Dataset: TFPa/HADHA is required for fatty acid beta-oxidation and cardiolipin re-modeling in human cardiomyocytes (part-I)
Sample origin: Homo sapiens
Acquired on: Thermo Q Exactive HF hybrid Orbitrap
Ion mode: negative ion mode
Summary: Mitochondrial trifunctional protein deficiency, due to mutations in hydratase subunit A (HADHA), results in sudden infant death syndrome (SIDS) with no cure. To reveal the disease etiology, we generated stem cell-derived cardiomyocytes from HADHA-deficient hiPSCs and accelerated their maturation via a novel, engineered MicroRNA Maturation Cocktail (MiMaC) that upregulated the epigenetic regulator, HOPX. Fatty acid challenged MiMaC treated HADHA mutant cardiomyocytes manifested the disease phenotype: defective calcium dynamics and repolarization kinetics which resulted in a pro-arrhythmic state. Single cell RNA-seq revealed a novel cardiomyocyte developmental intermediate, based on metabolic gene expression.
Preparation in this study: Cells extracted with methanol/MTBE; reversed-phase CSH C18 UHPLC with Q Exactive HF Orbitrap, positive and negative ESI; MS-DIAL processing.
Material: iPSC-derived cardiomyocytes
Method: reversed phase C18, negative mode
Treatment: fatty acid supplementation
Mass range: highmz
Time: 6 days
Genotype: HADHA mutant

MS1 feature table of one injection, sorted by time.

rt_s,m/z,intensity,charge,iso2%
496,1309.182,2.7e4,-,-
496,1222.912,2.3e4,-,-
496,1599.951,9.6e4,1,-
496,1593.934,7.5e4,-,-
496,1630.911,4.3e4,1,-
496,1717.926,3.7e4,1,-
496,1515.909,3.4e4,-,-
496,1744.935,2.7e4,-,-
496,1624.926,2.2e4,-,-
496,1402.229,1.9e4,-,-
497,1511.935,1.3e5,1,60
497,1653.952,1.3e5,1,52
497,1473.758,1.3e5,1,-
497,1475.205,1.3e5,-,-
497,1635.928,1.2e5,1,86
497,1645.951,1.1e5,1,58
497,1662.944,8.0e4,-,-
497,1561.120,7.9e4,1,65
497,1621.990,7.6e4,1,38
497,1535.954,6.3e4,1,-
497,1675.938,5.7e4,1,69
497,1576.914,5.5e4,-,-
497,1615.903,5.5e4,-,-
497,1346.919,5.4e4,-,-
497,1728.960,4.7e4,-,-
497,1480.986,4.7e4,-,-
497,1496.740,4.0e4,-,-
497,1658.923,4.0e4,-,-
497,1681.946,4.0e4,1,-
497,1736.954,3.7e4,-,-
497,1569.891,3.5e4,-,-
497,1541.945,3.4e4,-,-
497,1664.944,3.4e4,-,-
497,1468.332,3.3e4,-,-
497,1666.925,3.0e4,1,-
497,1220.135,2.9e4,-,-
497,1453.979,2.8e4,-,-
497,1652.178,2.4e4,-,-
497,1711.910,2.2e4,-,-
497,1547.899,5.4e4,-,-
497,1559.119,4.8e4,-,-
497,1741.963,4.4e4,1,-
497,1721.927,4.1e4,1,-
497,1713.928,4.1e4,-,-
497,1595.904,3.9e4,-,-
497,1218.135,3.7e4,-,-
497,1428.119,3.7e4,1,103
497,1591.925,3.6e4,-,-
497,1669.935,3.1e4,-,-
497,1397.237,2.9e4,-,-
497,1739.914,2.8e4,-,-
497,1602.939,4.5e4,1,-
498,1492.353,1.2e5,-,-
498,1466.333,1.1e5,-,-
498,1399.231,4.4e4,-,-
498,1735.944,3.6e4,-,-
498,1526.929,3.2e4,-,-
498,1719.914,3.1e4,-,-
498,1401.237,2.9e4,-,-
498,1651.904,2.8e4,-,-
498,1583.337,2.2e4,-,-
498,1687.914,1.8e4,-,-
498,1702.944,1.7e4,-,-
498,1738.915,1.6e4,-,-
498,1394.917,1.2e5,-,-
498,1613.879,7.1e4,-,-
498,1439.980,6.9e4,-,-
498,1374.941,6.6e4,-,-
498,1638.897,6.4e4,-,-
498,1601.955,6.1e4,-,-
498,1460.958,6.0e4,-,-
498,1585.343,3.9e4,-,-
498,1249.216,3.9e4,-,-
498,1542.927,3.7e4,-,-
498,1494.354,3.5e4,1,-
498,1247.218,3.5e4,-,-
498,1678.925,3.4e4,-,-
498,1723.910,2.8e4,-,-
498,1509.380,2.5e4,1,85
498,1455.971,2.4e4,-,-
498,1649.917,1.7e4,-,-
498,1500.149,1.1e5,-,-
498,1493.352,7.6e4,-,-
498,1467.330,5.7e4,-,-
498,1586.340,4.8e4,1,49
498,1584.341,3.9e4,-,-
498,1543.938,3.5e4,-,-
498,1516.908,3.5e4,-,-
498,1250.216,3.5e4,-,-
498,1217.134,3.1e4,-,-
498,1477.349,2.9e4,-,-
498,1427.120,2.8e4,-,-
498,1456.976,2.3e4,-,-
498,1720.908,2.3e4,-,-
498,1694.900,2.2e4,-,-
498,1724.902,2.1e4,-,-
498,1506.153,1.9e4,-,-
498,1650.178,1.8e4,-,-
498,1745.938,1.8e4,-,-
499,1547.928,3.3e4,-,-
499,1525.923,3.0e4,-,-
499,1248.219,3.5e4,-,-
499,1609.910,2.4e4,-,-
499,1758.935,1.8e4,-,-
499,1251.216,1.8e4,-,-
500,1605.975,2.8e4,-,-
500,1296.875,2.3e4,-,-
500,1279.998,1.8e4,-,-
500,1567.929,1.9e4,1,-
501,1477.890,8.6e4,1,70
501,1606.961,8.3e4,1,41
501,1583.944,7.1e4,1,-
501,1482.922,5.5e4,-,-
501,1441.912,5.3e4,-,-
501,1294.868,5.3e4,1,-
501,1545.963,4.2e4,-,-
501,1268.853,4.2e4,1,56
501,1638.909,3.6e4,-,-
501,1585.976,3.5e4,-,-
501,1665.932,3.4e4,-,-
501,1570.923,3.0e4,-,-
501,1640.909,2.6e4,-,-
501,1689.952,2.2e4,1,-
501,1651.919,2.2e4,-,-
501,1560.884,2.0e4,-,-
501,1682.942,1.9e4,-,-
501,1703.947,1.9e4,-,-
501,1401.232,1.7e4,-,-
502,1603.985,1.0e5,1,-
502,1685.986,3.2e4,1,-
502,1595.920,2.4e4,-,-
502,1489.925,2.1e4,-,-
502,1568.946,1.9e4,-,-
502,1592.906,1.9e4,-,-
502,1223.912,1.8e4,-,-
502,1605.985,7.3e4,-,-
502,1442.921,5.3e4,-,-
502,1505.012,2.5e4,-,-
502,1671.960,2.3e4,1,-
502,1222.912,2.1e4,-,-
502,1720.915,1.7e4,-,-
503,1626.965,2.0e4,-,-
503,1765.921,1.8e4,-,-
503,1691.932,1.8e4,-,-
503,1679.963,4.7e4,-,-
503,1645.954,3.5e4,-,-
503,1605.955,7.3e4,-,-
503,1543.957,5.0e4,1,-
503,1600.947,4.3e4,-,-
503,1589.958,4.3e4,-,-
503,1667.921,3.8e4,-,-
503,1542.920,2.5e4,-,-
503,1457.201,2.2e4,-,-
503,1642.930,2.2e4,-,-
503,1713.924,2.1e4,-,-
503,1647.959,2.0e4,-,-
503,1710.144,1.7e4,-,-
503,1598.968,4.3e4,-,-
503,1547.890,3.7e4,-,-
503,1486.947,3.5e4,-,-
503,1277.102,3.0e4,-,-
503,1629.917,2.6e4,-,-
503,1540.910,2.3e4,-,-
503,1623.910,2.3e4,-,-
503,1329.313,2.1e4,-,-
504,1397.235,2.3e4,-,-
504,1692.957,3.0e4,-,-
504,1280.100,2.9e4,-,-
504,1714.931,2.5e4,-,-
504,1675.935,2.2e4,-,-
504,1609.957,1.4e5,1,42
504,1509.943,1.3e5,1,52
504,1504.010,1.2e5,-,-
504,1571.957,1.2e5,1,-
504,1603.940,1.0e5,1,-
504,1483.960,8.7e4,1,49
504,1478.995,7.6e4,-,-
504,1559.956,5.0e4,1,-
504,1562.868,4.4e4,-,-
504,1627.924,3.9e4,-,-
504,1539.913,3.2e4,-,-
504,1536.933,2.7e4,-,-
504,1680.968,2.7e4,-,-
504,1326.316,2.1e4,1,-
504,1349.357,1.1e5,1,-
504,1595.937,1.0e5,1,-
504,1515.940,9.3e4,1,-
504,1585.901,7.2e4,1,-
504,1543.926,6.2e4,-,-
504,1625.927,4.2e4,-,-
504,1677.937,3.9e4,1,-
504,1460.201,3.3e4,-,-
504,1458.202,2.8e4,-,-
504,1601.958,2.4e4,-,-
505,1424.805,8.2e4,-,-
505,1631.934,3.6e4,1,-
505,1671.925,3.4e4,1,-
505,1561.870,3.1e4,-,-
505,1663.922,2.9e4,-,-
505,1443.439,5.7e4,-,-
505,1587.909,4.8e4,-,-
505,1430.976,4.0e4,-,-
505,1591.919,3.7e4,-,-
505,1468.446,3.6e4,-,-
505,1341.340,3.2e4,-,-
505,1408.942,2.9e4,-,-
505,1481.453,2.4e4,-,-
505,1694.925,3.0e4,-,-
506,1508.938,1.4e5,-,-
506,1525.900,5.7e4,-,-
506,1426.136,3.7e4,-,-
506,1671.907,3.1e4,-,-
506,1423.758,1.4e5,1,42
506,1532.926,1.3e5,1,-
506,1589.906,6.7e4,1,-
506,1544.931,5.5e4,-,-
506,1512.946,4.2e4,-,-
506,1588.890,4.1e4,-,-
506,1612.925,8.9e4,1,43
506,1423.699,5.2e4,-,-
506,1654.941,5.0e4,-,-
506,1564.119,2.3e4,-,-
506,1606.930,1.8e4,-,-
506,1575.941,7.0e4,1,-
507,1550.932,1.4e5,-,-
507,1524.901,7.9e4,-,-
507,1623.952,5.9e4,-,-
507,1607.931,4.8e4,-,-
507,1457.452,6.5e4,-,-
507,1456.946,7.9e4,-,-
507,1637.966,6.7e4,-,-
507,1444.185,4.1e4,-,-
508,1456.450,1.1e5,-,-
508,1523.894,7.0e4,-,-
508,1385.948,6.1e4,-,-
508,1542.964,7.3e4,-,-
508,1449.645,1.0e5,-,-
508,1504.155,7.5e4,-,-
508,1566.930,7.4e4,-,-
508,1462.460,6.6e4,-,-
509,1439.190,7.8e4,-,-
509,1479.445,7.3e4,-,-
509,1597.981,6.4e4,-,-
510,1500.157,1.3e5,-,-
510,1488.007,1.2e5,-,-
510,1434.958,1.2e5,1,-
510,1569.936,8.9e4,1,-
510,1460.956,8.1e4,2,-
510,1278.101,7.8e4,1,-
510,1453.884,5.2e4,-,-
510,1522.982,1.1e5,-,-
510,1631.961,1.0e5,-,-
510,1471.452,8.5e4,1,94
510,1392.903,3.2e4,-,-
510,1478.436,8.3e4,-,-
511,1450.315,9.1e4,-,-
511,1565.932,8.3e4,1,-
511,1420.943,6.4e4,-,-
511,1407.927,2.5e4,-,-
512,1479.450,5.3e4,-,-
512,1611.921,1.0e5,-,-
512,1434.958,7.2e4,-,-
512,1490.945,5.0e4,-,-
512,1651.929,4.2e4,-,-
512,1576.953,1.3e5,1,59
512,1569.939,1.1e5,1,-
512,1499.157,1.0e5,-,-
512,1615.933,9.8e4,1,-
512,1613.923,9.7e4,-,-
512,1524.908,7.9e4,-,-
512,1384.847,7.4e4,-,-
512,1511.954,7.2e4,1,-
512,1542.967,7.1e4,-,-
512,1597.984,6.7e4,1,-
512,1632.955,6.7e4,-,-
512,1279.096,6.3e4,-,-
512,1640.935,6.3e4,-,-
512,1505.156,6.1e4,-,-
512,1481.967,6.0e4,2,-
512,1459.206,5.4e4,-,-
512,1385.783,5.1e4,-,-
512,1697.927,3.7e4,-,-
512,1563.114,3.7e4,-,-
512,1436.964,2.6e4,-,-
512,1591.901,2.4e4,-,-
513,1711.958,3.7e4,-,-
513,1379.990,3.0e4,-,-
513,1644.939,2.8e4,-,-
513,1612.926,6.9e4,-,-
513,1572.900,5.1e4,-,-
513,1465.283,3.9e4,-,-
513,1466.312,3.6e4,-,-
513,1588.885,3.5e4,-,-
513,1652.936,4.0e4,1,-
513,1608.942,1.7e4,-,-
514,1476.215,1.1e5,1,-
514,1413.968,1.0e5,-,-
514,1513.944,9.6e4,-,-
514,1550.945,9.1e4,-,-
514,1515.949,5.5e4,1,-
514,1633.938,4.6e4,-,-
514,1593.937,4.6e4,-,-
514,1476.718,4.3e4,2,-
514,1695.911,4.1e4,-,-
514,1223.912,3.0e4,-,-
514,1600.921,2.8e4,-,-
514,1604.973,2.7e4,-,-
514,1400.238,2.6e4,-,-
514,1704.949,2.4e4,-,-
514,1712.960,2.3e4,-,-
514,1712.136,2.1e4,-,-
514,1563.950,2.1e4,-,-
514,1634.941,3.0e4,-,-
515,1623.997,3.0e4,-,-
515,1679.961,5.2e4,-,-
515,1617.922,4.6e4,1,-
515,1414.979,3.3e4,-,-
515,1597.907,3.3e4,-,-
515,1484.000,2.7e4,-,-
515,1485.974,2.2e4,-,-
515,1475.776,1.1e5,1,42
515,1601.966,9.4e4,-,-
515,1656.975,9.3e4,-,-
515,1585.964,6.4e4,-,-
515,1481.999,6.3e4,-,-
515,1419.928,5.1e4,-,-
515,1549.924,5.0e4,1,-
515,1475.714,4.3e4,-,-
515,1571.899,3.9e4,-,-
515,1495.472,3.8e4,-,-
515,1592.927,3.5e4,-,-
515,1497.752,3.0e4,-,-
515,1654.910,2.8e4,-,-
515,1669.944,2.8e4,-,-
515,1722.913,2.5e4,-,-
515,1222.912,2.5e4,-,-
515,1696.924,2.5e4,-,-
515,1653.928,2.2e4,-,-
515,1647.968,1.1e5,1,49
515,1514.944,7.6e4,-,-
515,1477.281,3.4e4,2,-
515,1552.026,2.0e4,1,-
515,1431.969,1.0e5,1,73
515,1559.942,9.7e4,-,-
515,1567.971,8.0e4,1,-
515,1577.930,6.8e4,-,-
515,1642.936,6.7e4,1,-
515,1613.893,6.5e4,1,-
515,1596.954,5.6e4,-,-
515,1683.965,4.8e4,-,-
515,1599.911,4.3e4,-,-
515,1715.942,2.3e4,1,-
515,1760.951,2.3e4,-,-
515,1741.937,2.2e4,-,-
515,1626.007,1.7e4,-,-
516,1680.945,3.9e4,-,-
516,1659.942,3.8e4,1,-
516,1587.956,2.4e4,-,-
516,1719.937,3.0e4,-,-
517,1637.948,1.0e5,1,-
517,1640.923,8.5e4,1,-
517,1664.970,7.2e4,1,-
517,1615.897,6.9e4,1,-
517,1677.957,5.0e4,1,-
517,1624.017,4.9e4,-,-
517,1478.224,4.7e4,-,-
517,1598.912,4.4e4,-,-
517,1538.965,4.2e4,-,-
517,1605.976,3.0e4,-,-
517,1698.899,2.8e4,-,-
517,1454.983,2.8e4,-,-
517,1724.945,2.8e4,-,-
517,1498.199,2.7e4,-,-
517,1682.926,2.6e4,-,-
517,1685.955,2.2e4,1,-
517,1371.931,2.1e4,-,-
517,1767.942,2.1e4,1,-
517,1740.939,2.1e4,-,-
517,1527.929,1.9e4,-,-
517,1732.946,1.8e4,-,-
517,1709.926,1.8e4,-,-
517,1661.989,1.4e5,1,57
517,1584.960,1.4e5,-,-
517,1655.970,1.0e5,-,-
517,1595.947,5.6e4,-,-
517,1730.976,3.2e4,-,-
517,1563.126,2.5e4,-,-
517,1602.969,7.7e4,1,49
517,1562.976,6.5e4,1,-
517,1441.996,4.1e4,-,-
517,1746.958,3.9e4,-,-
517,1348.934,3.8e4,-,-
517,1631.935,3.7e4,-,-
517,1517.927,3.3e4,-,-
517,1743.984,3.1e4,-,-
517,1714.933,3.0e4,-,-
517,1720.937,2.6e4,-,-
517,1460.201,2.5e4,-,-
517,1445.189,2.5e4,-,-
517,1701.902,2.1e4,-,-
